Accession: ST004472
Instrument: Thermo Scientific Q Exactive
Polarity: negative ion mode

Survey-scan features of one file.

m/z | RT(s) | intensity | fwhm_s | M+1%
148.906 | 99 | 7.5e4 | 5 | -
119.035 | 101 | 4.1e4 | 21 | -
171.831 | 104 | 1.1e5 | 25 | -
72.009 | 104 | 5.0e4 | 43 | -
148.906 | 106 | 7.9e4 | 7 | -
155.082 | 106 | 4.4e4 | 75 | -
95.952 | 106 | 4.3e4 | 64 | -
134.866 | 106 | 8.6e4 | 10 | -
130.931 | 108 | 5.5e4 | 57 | -
208.934 | 111 | 4.5e5 | 45 | -
210.931 | 111 | 1.8e5 | 32 | -
209.934 | 111 | 4.5e4 | 23 | -
286.912 | 112 | 6.7e4 | 23 | -
78.919 | 113 | 9.5e4 | 61 | -
114.975 | 113 | 5.7e4 | 15 | -
232.924 | 113 | 6.4e4 | 35 | -
252.884 | 114 | 4.6e4 | 54 | -
254.882 | 115 | 4.3e4 | 53 | -
329.152 | 115 | 4.2e4 | 26 | -
196.994 | 116 | 2.1e5 | 67 | -
250.981 | 116 | 9.7e4 | 35 | -
114.897 | 117 | 5.8e4 | 3 | -
298.943 | 118 | 3.1e5 | 8 | -
489.277 | 118 | 9.5e4 | 9 | 30
100.946 | 119 | 1.7e5 | 9 | -
205.867 | 120 | 4.6e4 | 26 | -
473.282 | 122 | 1.7e5 | 8 | 25
203.869 | 122 | 5.1e4 | 23 | -
439.112 | 122 | 1.5e5 | 9 | 9
218.979 | 122 | 6.0e4 | 10 | -
114.897 | 123 | 4.5e4 | 8 | -
547.282 | 123 | 4.0e4 | 7 | 33
250.145 | 124 | 1.6e5 | 10 | 14
499.149 | 124 | 1.6e5 | 9 | 19
513.164 | 124 | 7.4e4 | 9 | 20
417.210 | 124 | 7.2e4 | 9 | 28
114.975 | 124 | 5.7e4 | 14 | -
309.174 | 124 | 5.4e4 | 9 | -
187.007 | 124 | 4.0e4 | 10 | -
485.133 | 125 | 1.9e5 | 9 | 18
172.991 | 125 | 8.4e4 | 10 | -
328.065 | 125 | 5.0e4 | 9 | -
315.136 | 125 | 2.0e5 | 9 | 18
158.987 | 125 | 5.2e4 | 9 | -
283.110 | 127 | 7.7e4 | 8 | 18
471.117 | 127 | 7.0e4 | 9 | -
473.305 | 127 | 6.1e4 | 8 | 32
248.080 | 128 | 4.6e4 | 5 | -
135.045 | 129 | 8.4e4 | 43 | -
244.945 | 129 | 5.0e4 | 10 | -
213.964 | 129 | 4.6e4 | 9 | -
156.012 | 129 | 1.1e5 | 10 | -
188.905 | 129 | 7.0e4 | 28 | -
300.870 | 129 | 6.0e4 | 39 | -
126.950 | 129 | 4.3e4 | 19 | -
224.918 | 129 | 4.0e4 | 8 | -
243.992 | 131 | 7.1e4 | 11 | -
114.897 | 131 | 5.3e4 | 11 | -
126.859 | 131 | 4.5e4 | 7 | -
118.904 | 133 | 4.5e4 | 6 | -
194.905 | 135 | 2.0e5 | 43 | -
239.129 | 136 | 6.4e4 | 6 | -
497.167 | 137 | 1.1e5 | 5 | 22
126.952 | 137 | 8.3e4 | 5 | -
255.088 | 137 | 4.9e4 | 5 | 22
272.883 | 137 | 4.7e4 | 26 | -
207.012 | 138 | 1.0e5 | 6 | -
241.072 | 138 | 8.0e4 | 5 | 29
249.078 | 138 | 4.7e4 | 6 | 24
185.027 | 140 | 4.2e4 | 6 | -
137.024 | 141 | 7.1e4 | 12 | -
118.918 | 141 | 6.6e4 | 19 | -
82.954 | 142 | 2.7e5 | 13 | -
246.007 | 143 | 1.3e5 | 11 | 10
84.951 | 143 | 1.1e5 | 10 | -
327.233 | 143 | 1.2e5 | 6 | 26
339.326 | 143 | 4.6e4 | 6 | 27
311.295 | 145 | 4.1e5 | 5 | 23
329.248 | 145 | 4.7e4 | 6 | -
303.232 | 146 | 2.9e5 | 5 | 20
91.022 | 146 | 1.1e5 | 2 | -
297.279 | 146 | 4.1e4 | 5 | -
343.285 | 146 | 1.8e5 | 5 | 23
167.037 | 146 | 1.3e5 | 3 | -
567.535 | 146 | 8.6e4 | 4 | 35
379.252 | 147 | 2.1e5 | 5 | 19
371.077 | 147 | 6.4e4 | 5 | -
269.248 | 147 | 4.0e5 | 5 | 19
224.028 | 147 | 2.2e5 | 3 | -
539.503 | 148 | 1.7e5 | 4 | 37
134.894 | 148 | 9.2e4 | 28 | -
357.937 | 148 | 5.7e4 | 13 | -
177.996 | 148 | 5.5e4 | 8 | -
301.238 | 148 | 4.9e4 | 5 | -
393.241 | 148 | 4.5e4 | 6 | -
315.254 | 149 | 4.6e5 | 5 | 21
351.220 | 149 | 3.5e5 | 4 | 18
283.110 | 149 | 2.4e5 | 4 | -
894.204 | 149 | 1.1e5 | 6 | 57
968.222 | 149 | 8.2e4 | 6 | 69
187.097 | 149 | 4.6e4 | 6 | -
258.239 | 149 | 4.3e4 | 4 | -
511.472 | 149 | 2.3e5 | 4 | 29
182.046 | 149 | 1.9e5 | 12 | -
253.217 | 149 | 1.4e5 | 5 | -
773.587 | 149 | 9.7e4 | 7 | 66
339.927 | 149 | 9.5e4 | 14 | -
254.030 | 149 | 7.3e4 | 5 | -
209.129 | 149 | 6.6e4 | 6 | -
821.186 | 149 | 5.7e4 | 6 | 72
669.530 | 149 | 5.6e4 | 8 | 47
915.597 | 149 | 5.6e4 | 6 | 59
121.014 | 149 | 5.0e4 | 15 | -
241.217 | 150 | 4.0e5 | 6 | 18
255.105 | 150 | 3.6e5 | 2 | -
132.045 | 150 | 5.8e4 | 57 | -
236.078 | 150 | 4.2e4 | 5 | -
896.203 | 150 | 4.2e4 | 6 | -
138.056 | 150 | 4.1e4 | 9 | -
820.185 | 151 | 1.0e5 | 6 | -
431.139 | 151 | 9.1e4 | 8 | 26
501.430 | 151 | 6.0e4 | 8 | -
891.530 | 151 | 4.4e4 | 5 | 51
299.201 | 152 | 4.1e5 | 5 | 19
655.551 | 152 | 1.9e5 | 11 | 51
301.217 | 152 | 1.4e5 | 9 | 21
149.024 | 152 | 1.2e5 | 7 | -
698.285 | 152 | 9.7e4 | 7 | 54
621.473 | 152 | 7.3e4 | 7 | 38
277.181 | 152 | 6.0e4 | 5 | -
459.326 | 152 | 5.8e4 | 6 | -
671.546 | 152 | 5.8e4 | 8 | -
711.288 | 152 | 5.5e4 | 6 | 43
571.457 | 152 | 5.4e4 | 8 | 45
473.399 | 152 | 3.0e5 | 7 | 33
599.488 | 152 | 2.9e5 | 8 | 39
697.291 | 152 | 2.2e5 | 8 | -
251.013 | 152 | 1.5e5 | 6 | -
746.167 | 152 | 9.9e4 | 8 | 65
701.556 | 152 | 9.1e4 | 8 | 56
672.149 | 152 | 8.2e4 | 8 | 49
598.129 | 152 | 6.0e4 | 9 | -
748.147 | 152 | 6.0e4 | 7 | -
729.588 | 152 | 5.9e4 | 7 | -
156.998 | 152 | 5.6e4 | 51 | -
822.164 | 152 | 4.8e4 | 7 | 84
163.040 | 152 | 4.5e4 | 8 | -
297.243 | 153 | 3.6e5 | 6 | 17
236.105 | 153 | 1.9e5 | 5 | -
213.186 | 153 | 1.6e5 | 5 | 14
221.154 | 153 | 1.2e5 | 6 | 19
585.328 | 153 | 7.6e4 | 6 | 41
195.114 | 153 | 4.2e4 | 5 | -
533.420 | 153 | 4.1e4 | 7 | -
356.171 | 153 | 2.8e5 | 5 | 18
238.943 | 153 | 7.5e4 | 6 | -
156.005 | 153 | 4.4e4 | 61 | -
224.803 | 154 | 5.0e4 | 17 | -
220.147 | 154 | 4.4e4 | 6 | -
233.154 | 154 | 3.9e5 | 7 | 16
135.045 | 154 | 1.1e5 | 13 | -
124.984 | 154 | 6.6e4 | 17 | -
537.147 | 154 | 4.2e4 | 6 | -
824.143 | 154 | 4.1e4 | 7 | -
179.038 | 155 | 4.1e5 | 61 | -
443.247 | 155 | 2.8e5 | 8 | 16
431.086 | 155 | 2.4e5 | 7 | 25
250.145 | 155 | 2.4e5 | 9 | -
164.974 | 155 | 8.7e4 | 7 | -
674.128 | 155 | 8.4e4 | 6 | -
595.541 | 155 | 7.1e4 | 5 | 35
253.123 | 155 | 7.0e4 | 5 | -
390.239 | 155 | 6.8e4 | 6 | -
155.027 | 155 | 5.6e4 | 11 | -
655.421 | 155 | 4.4e4 | 8 | -
295.227 | 155 | 4.1e4 | 8 | -
311.201 | 156 | 4.4e5 | 7 | 23
219.175 | 156 | 1.3e5 | 13 | -
188.951 | 156 | 5.7e4 | 5 | -
221.082 | 156 | 5.5e4 | 6 | -
750.126 | 156 | 5.2e4 | 5 | 57
120.020 | 156 | 4.5e4 | 55 | -
291.196 | 156 | 1.8e5 | 6 | 19
165.108 | 156 | 1.1e5 | 7 | -
95.010 | 156 | 5.1e4 | 5 | -
269.212 | 157 | 3.0e5 | 5 | 14
505.176 | 157 | 6.6e4 | 5 | -
251.148 | 157 | 4.3e4 | 6 | -
283.079 | 157 | 2.2e5 | 9 | 13
150.009 | 157 | 1.7e5 | 10 | -
357.068 | 157 | 1.7e5 | 6 | -
501.415 | 157 | 1.5e5 | 8 | 29
164.035 | 157 | 1.3e5 | 6 | -
600.109 | 157 | 1.1e5 | 5 | 42
537.201 | 157 | 8.3e4 | 6 | -
676.107 | 157 | 8.1e4 | 4 | 37
305.023 | 157 | 6.8e4 | 10 | -
191.107 | 157 | 6.0e4 | 28 | -
424.379 | 157 | 5.1e4 | 4 | -
242.176 | 158 | 2.6e5 | 6 | 15
